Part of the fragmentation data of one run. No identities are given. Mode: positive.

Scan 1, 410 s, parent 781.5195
779.5140:100 781.5203:11

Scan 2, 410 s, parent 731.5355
255.2309:100 731.5355:32 256.2347:19 713.5054:12 133.0846:7 89.0582:5 714.5092:4

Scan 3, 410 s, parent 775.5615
255.2309:100 775.5619:23 256.2349:17 133.0849:9 757.5320:6 89.0583:6

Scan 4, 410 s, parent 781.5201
779.5134:100 781.5198:11

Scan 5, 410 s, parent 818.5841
255.2310:100 818.5862:52 256.2333:19 133.0842:14 89.0580:8 801.5522:3

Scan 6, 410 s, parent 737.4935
735.4877:100 737.4946:10

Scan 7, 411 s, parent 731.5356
255.2313:100 731.5356:38 256.2351:17 713.5046:13 133.0845:7 89.0586:5 714.5095:4 257.2381:3

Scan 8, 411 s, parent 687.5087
255.2313:100 687.5109:17 256.2346:17 669.4771:9 133.0841:5 89.0583:5 670.4807:3

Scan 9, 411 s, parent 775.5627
255.2303:100 775.5608:24 256.2334:19 133.0841:10 89.0582:7 757.5272:5

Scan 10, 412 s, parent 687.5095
255.2314:100 687.5095:27 256.2345:17 669.4802:12 670.4805:6 133.0843:6 89.0583:5

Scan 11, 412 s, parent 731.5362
255.2313:100 731.5350:17 256.2337:13 713.5051:8 133.0847:6 89.0582:4

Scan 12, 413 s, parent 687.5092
255.2310:100 687.5099:30 256.2354:17 669.4800:14 133.0845:6 670.4825:5 89.0582:5

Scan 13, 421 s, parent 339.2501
339.2525:100 268.3023:9 337.2613:7 282.2811:6 111.0650:6 254.2813:6 258.2379:6 337.2396:6 189.0606:6 92.0550:5 95.0817:5 165.1664:5 157.8478:5 179.0421:5 182.9998:5 265.1777:5 224.0813:4 257.1050:4

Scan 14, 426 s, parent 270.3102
270.3137:100 119.0437:9 254.1912:8 185.1244:7 205.1295:6 251.1959:5

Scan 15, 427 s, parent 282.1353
252.1261:100 222.1160:48 282.1340:45 241.1243:43 253.1288:27 264.1262:23 231.1198:22 201.0916:20 242.1305:18 215.1054:14 188.1632:13 242.2817:12 230.1298:10 207.0878:9 206.1133:8 131.0793:8 221.1073:8 224.1211:8 264.0815:8 271.1152:8 151.0843:7 187.0317:7 206.0739:7 214.0919:7 182.0936:7 229.1263:7 139.1092:6 243.1200:6

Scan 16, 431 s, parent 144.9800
121.9644:100 144.9802:38 131.9601:26

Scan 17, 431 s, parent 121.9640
121.9648:100 121.0590:8

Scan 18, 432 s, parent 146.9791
123.9630:100 146.9804:27 133.9582:26

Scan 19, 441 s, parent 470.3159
283.2610:100 284.2690:30 470.3202:20 95.0828:10 177.1085:8 166.1077:6 133.0811:6 419.3244:6 89.0569:5 210.1140:5 126.1015:5 232.1299:5 189.1018:4 81.0709:4 131.0688:4 131.0841:4 83.0837:4 175.1218:4 217.1973:4 85.0992:4 137.1275:3 121.1004:3 166.9405:3 97.1005:3 153.1257:3 215.0894:3 233.1906:3 368.2677:3

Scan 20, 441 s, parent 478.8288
283.2625:100 177.1115:16 284.2682:13 133.0858:13 239.2373:11 95.0852:8 351.2053:5 377.2189:5 89.0566:4 362.2195:4 220.1855:3 85.1002:3

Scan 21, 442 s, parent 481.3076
481.3077:100 283.2618:28 284.2642:6 89.0571:6 479.3227:4 133.0841:4 177.1066:3 87.0428:3 239.2315:2 283.2310:1 283.1656:1 285.2749:1 470.3352:1 124.9100:1 124.0799:1 240.2444:1 146.1006:1 479.5781:1 367.1812:1 298.1713:1 219.1242:1 221.1513:1 353.2347:1 362.2291:1

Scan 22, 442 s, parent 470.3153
283.2626:100 89.0611:23 284.2624:19 239.2372:8 177.1108:8 133.0818:7 210.1149:7 81.0688:7 166.0898:6 373.4099:5 285.2787:5 397.2627:5 327.1973:4 340.2141:4 267.2712:4 93.1220:3 180.1931:3 97.0609:3 123.1150:3 165.0870:3 99.0427:3 149.0539:3 421.2373:3 83.0832:3 221.1363:3 377.2194:3 468.4219:3

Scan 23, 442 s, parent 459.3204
283.2618:100 89.0591:59 177.1096:22 284.2706:20 133.0851:17 457.3564:13 134.0867:9 285.2726:9 239.2448:8 85.0979:7 174.0707:6 177.8030:5 155.1000:5 146.0857:5 219.1112:5 103.0670:5 131.0698:4 142.0646:4 124.0797:4 265.1745:4 88.0473:4 179.0705:4 262.1119:4 125.0809:4 176.9796:4 145.0336:4 348.3313:4 331.3397:3

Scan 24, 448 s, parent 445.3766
283.2621:100 165.0916:31 427.3546:20 205.1266:13 443.3548:11 427.2695:8 107.0813:7 117.0900:6 209.1311:6 428.3723:6 83.0829:6 121.0898:6 133.1017:6 149.0976:6 175.1110:6 284.2576:6 174.1025:5 221.0568:5 121.0780:5 164.0997:5 443.2667:5 151.0739:5 180.1032:5 323.3474:5 201.0591:5 203.1035:5 255.2099:5 103.0388:4

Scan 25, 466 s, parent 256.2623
256.2649:100 213.2383:9 214.0304:7 239.1427:7 154.1590:6 213.0977:5

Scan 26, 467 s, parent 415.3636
151.0724:100 191.1048:53 205.1237:21 177.0878:16 165.0875:13 152.0782:12 133.0827:11 219.1402:9 310.2773:8 167.1805:7 413.3348:7 382.7039:7 101.0560:7 164.9642:7 217.1173:7 413.2792:6 99.1180:6 125.1280:6 123.0780:5 309.2805:5 133.0621:5 143.0784:5 120.9871:5 150.0439:4 108.0438:4 138.1338:4 162.9697:4 119.0815:4

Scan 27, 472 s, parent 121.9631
121.9653:100 105.0671:6 80.9373:4

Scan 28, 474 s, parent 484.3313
311.2932:100 312.2968:22 185.1322:8 89.0576:7 133.0855:7 482.3503:6 97.0998:6 482.2534:6 137.1338:6 109.0979:5 137.0618:5 365.2635:5 333.1831:5 250.2526:5 219.1699:4 312.2608:4 144.0727:3 166.0777:3 272.1989:3 149.1272:3 175.1355:3 208.0113:3 240.1471:3 464.2818:3 470.3205:3 201.1048:3 481.3539:3

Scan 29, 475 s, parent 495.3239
495.3220:100 311.2935:43 312.2971:13 89.0567:8 133.0850:6 177.1106:4 221.1370:4 199.1263:4 313.2996:3 81.0684:2 484.3290:2 98.9832:2 493.2121:2 366.2730:2 493.3367:2 166.0861:1 337.2661:1 344.2503:1 264.2818:1 365.0430:1

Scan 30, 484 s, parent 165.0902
165.0914:100 137.0903:13

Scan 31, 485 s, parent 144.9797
121.9647:100 144.9806:33 131.9590:30

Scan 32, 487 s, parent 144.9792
121.9643:100 144.9804:30 131.9600:27

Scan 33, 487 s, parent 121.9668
121.9646:100 80.9373:5

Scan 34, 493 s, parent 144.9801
121.9645:100 131.9601:29 144.9807:21 123.9619:4

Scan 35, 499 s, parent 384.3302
384.3292:100 338.3425:14 367.3324:8 109.0662:7 382.0713:6 269.2135:6 121.0994:6 129.0665:6 339.3242:6 184.8868:5 341.2026:5 259.2390:5 213.1980:5 198.1902:4 201.1274:4 227.1253:4 233.2242:4 382.3229:4 364.3235:4 247.2407:3

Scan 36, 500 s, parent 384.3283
384.3293:100 338.3403:7 97.0990:6 182.0989:5 382.2323:4 75.0454:4 338.3963:3 87.0386:3 327.2119:3 368.2936:3 154.9792:3 157.1009:3 367.3116:3 327.8011:2 339.3102:2 359.3314:2 179.1398:2 80.9447:2 227.2391:2 369.3250:2 131.0838:2 177.1660:2 307.1351:2 382.2784:2 382.4318:2 382.3180:2

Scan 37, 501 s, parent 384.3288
384.3262:100 339.3470:14 338.3385:13 382.3250:8 153.1398:7 382.4362:7 203.0417:5 197.1597:5 135.1192:4 323.1678:4 343.8587:4 283.1483:4 91.0192:4 112.1208:4 215.1809:4 315.8204:4 87.0242:3 90.0383:3 119.0774:3 128.1048:3 118.0865:3 301.8428:3 182.1641:3 183.1162:3

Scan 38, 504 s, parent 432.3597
191.1042:100 98.9831:60 432.3585:60 192.1097:18 164.0818:18 151.0759:16 152.0798:12 135.0806:12 203.1068:10 165.0867:9 109.0975:8 414.3526:8 189.0912:8 180.9780:7 173.0967:7 415.3596:6 137.0566:5 163.0696:4 190.0944:3 80.0599:3 128.0642:3 181.9829:3 430.7070:3

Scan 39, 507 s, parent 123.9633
123.9630:100 115.9650:4

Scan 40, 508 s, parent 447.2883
447.2843:100 187.0335:56 445.3131:32 188.0363:14 445.2373:12 181.0839:12 359.0274:11 399.2250:11 445.3464:11 105.0668:10 262.8264:10 98.9817:9 167.0296:9 444.3255:9 87.0410:8 406.1123:8 157.0860:7 191.1009:7 425.2845:7 109.0995:7 341.1937:7 416.3683:7 201.1536:6 255.1701:6 429.3041:6 311.2989:5 430.2296:5

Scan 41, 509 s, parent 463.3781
463.3843:100 445.3686:29 139.0734:20 311.2975:13 151.0749:12 187.1564:11 123.0830:10 181.1206:10 223.0982:10 418.7960:10 242.2881:9 125.0594:9 127.0728:9 441.3779:8 109.0623:8 174.1402:8 319.3036:8 81.0604:7 190.1310:7 307.1914:7 446.3647:7 100.9864:7 83.0835:7 193.1608:7 347.3395:7 447.3981:7 95.0842:6 279.2329:6

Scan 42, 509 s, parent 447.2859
447.2857:100 187.0354:59 445.2484:19 311.3071:12 188.0385:11 165.0858:9 147.1091:8 131.0824:7 284.2097:7 85.1036:7 275.2650:7 111.1102:6 118.9615:6 133.0827:6 432.2172:6 149.0355:6 270.0514:5 245.1285:5 248.1579:5 353.2320:5 384.3879:5 442.9116:5 255.2247:4 166.0880:4 182.0426:4 341.1844:4

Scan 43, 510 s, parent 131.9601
121.9644:100 131.9581:29 86.0937:5 123.9650:5 96.0804:4

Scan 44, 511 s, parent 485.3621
485.3633:100 483.3660:11 286.1252:11 161.0651:10 208.2012:9 283.1695:9 313.2834:9 170.1544:8 467.3827:8 190.9023:8 304.9933:8 369.3887:8 427.4094:7 117.0840:7 365.3437:7 482.4067:6 288.0540:6 311.2922:6 337.3138:6 171.0457:6 223.0194:6 338.3042:6 422.2585:5 157.0460:5

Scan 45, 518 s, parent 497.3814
497.3809:100 98.9817:12 160.0744:9 495.3770:8 494.5725:7 435.3576:4 317.1910:3 437.4047:3 495.2633:3 313.3048:3 377.7320:3 452.1436:3 267.1727:3 337.8051:3 357.2752:3 306.3344:3 137.0130:3 291.2682:3 100.9899:3 269.1765:3 495.8328:3 287.8140:2 317.3250:2 101.0600:2 298.1532:2 272.2593:2 426.7866:2 474.2229:2

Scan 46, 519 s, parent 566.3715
566.3734:100 227.2005:45 282.2774:18 310.3086:13 564.4011:12 228.2052:11 161.1371:7 563.3828:7 185.1331:7 250.2512:7 312.2946:6 323.1658:5 563.4995:5 171.1178:5 184.1234:5 564.3196:5 564.4658:5 143.0889:5 269.2066:5 412.7593:5 233.2216:4 301.2012:4 298.0718:4 327.3022:4 563.8729:4 350.2901:4 555.3768:4 195.1108:4

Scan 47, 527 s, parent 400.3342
400.3328:100 177.0925:26 137.0591:14 138.0627:11 136.0509:10 381.3588:7 379.0097:6 338.3560:6 107.0467:5 143.0822:5 256.2633:5 245.9333:5 173.0964:5 151.0738:4 78.9988:4 162.1346:4 192.1060:4 178.0860:4 345.2849:4 192.1521:4 219.1851:4 97.0972:4 245.1892:4 191.1038:3 199.0728:3 353.2345:3 389.7394:3 145.0850:3

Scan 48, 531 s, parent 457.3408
457.3444:100 191.1041:14 454.1944:13 455.3326:13 273.0720:11 422.2632:11 121.1057:10 195.0314:10 203.1058:10 289.1534:10 411.2616:10 137.0050:9 375.0603:9 139.1534:9 422.3151:9 438.2697:9 119.0870:8 278.2005:8 441.0104:8 131.0952:7 271.1661:7 287.1599:7 290.1513:6 153.1605:6 206.1228:6 299.1826:5 408.2953:5

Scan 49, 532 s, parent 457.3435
457.3459:100 423.3146:28 422.3209:15 109.0984:14 137.0334:10 203.1040:9 386.3177:9 455.3484:9 175.1039:8 455.1644:8 228.1101:8 454.3695:7 156.0163:7 165.0909:7 170.1614:7 353.2434:7 152.0819:6 257.1528:6 424.3257:6 175.0711:6 216.1105:6 199.1111:6 165.0383:6 190.1004:6 192.1391:6 325.9641:6 191.0723:5 273.1666:5

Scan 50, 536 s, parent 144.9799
121.9648:100 144.9807:39 131.9602:25

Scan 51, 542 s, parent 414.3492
414.3480:100 151.0738:73 191.1044:27 150.0660:25 412.2856:25 135.0793:9 161.1349:8 199.1448:7 109.0991:6 174.1349:6 237.1623:6 177.1286:5 203.1056:5 201.1562:5 152.0782:4 304.1767:4 191.1418:4 213.1692:4 227.1783:4 119.0878:4 264.1736:4 157.0990:4 192.1063:4 192.8787:4 162.1381:3 125.0907:3 146.0679:3 151.9335:3

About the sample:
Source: Homo sapiens
Mass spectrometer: maXis impact HD
Material: stool (fecal swab)
Method: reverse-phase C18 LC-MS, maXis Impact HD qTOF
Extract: 90% ethanol-water
Study: American Gut Phase 1 - Metabolomics
Keywords: human, stool, fecal, metabolome
Repository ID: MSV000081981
